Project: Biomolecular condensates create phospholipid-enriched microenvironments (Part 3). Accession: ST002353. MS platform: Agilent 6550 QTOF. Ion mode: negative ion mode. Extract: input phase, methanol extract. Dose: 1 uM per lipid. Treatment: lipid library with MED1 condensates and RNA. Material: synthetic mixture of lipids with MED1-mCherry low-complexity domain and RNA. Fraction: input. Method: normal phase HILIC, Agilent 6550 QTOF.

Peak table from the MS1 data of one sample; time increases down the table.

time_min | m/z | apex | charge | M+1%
18.39 | 252.133 | 8.7e3 | - | -
18.43 | 267.085 | 1.2e4 | - | -
18.43 | 358.031 | 1.1e4 | - | -
18.43 | 190.999 | 1.0e4 | - | -
18.44 | 349.063 | 2.9e4 | - | -
18.44 | 418.967 | 9.4e3 | - | -
18.46 | 367.212 | 1.2e4 | - | -
18.48 | 61.018 | 1.7e4 | - | -
18.59 | 405.187 | 7.4e3 | - | -
18.61 | 213.038 | 1.9e4 | - | -
18.61 | 315.066 | 7.4e3 | - | -
18.62 | 305.134 | 2.1e4 | - | -
18.64 | 249.149 | 1.3e4 | - | -
18.64 | 240.132 | 1.0e4 | - | -
18.66 | 254.961 | 3.4e4 | - | -
18.69 | 268.978 | 9.3e3 | - | -
18.69 | 418.912 | 8.2e3 | - | -
18.72 | 252.133 | 8.7e3 | - | -
18.74 | 195.139 | 9.4e3 | - | -
18.74 | 369.192 | 6.1e3 | - | -
18.76 | 1034.991 | 3.1e4 | - | -
18.77 | 323.148 | 8.6e3 | - | -
18.79 | 143.108 | 7.9e3 | - | -
18.82 | 44.997 | 1.7e4 | - | -
18.84 | 396.930 | 1.3e4 | - | -
18.87 | 195.066 | 8.9e3 | - | -
18.87 | 250.148 | 5.8e3 | - | -
18.89 | 326.995 | 5.7e3 | - | -
18.94 | 151.077 | 4.9e3 | - | -
18.95 | 225.143 | 1.2e4 | - | -
18.95 | 284.268 | 5.5e3 | - | -
18.97 | 242.986 | 3.1e4 | - | -
18.97 | 369.192 | 6.1e3 | - | -
18.99 | 119.035 | 1.6e4 | - | -
18.99 | 227.129 | 1.1e4 | - | -
19.02 | 254.908 | 6.0e3 | - | -
19.04 | 327.947 | 5.4e3 | - | -
19.04 | 395.243 | 5.2e3 | - | -
19.04 | 182.965 | 4.9e3 | - | -
19.05 | 201.990 | 1.1e4 | - | -
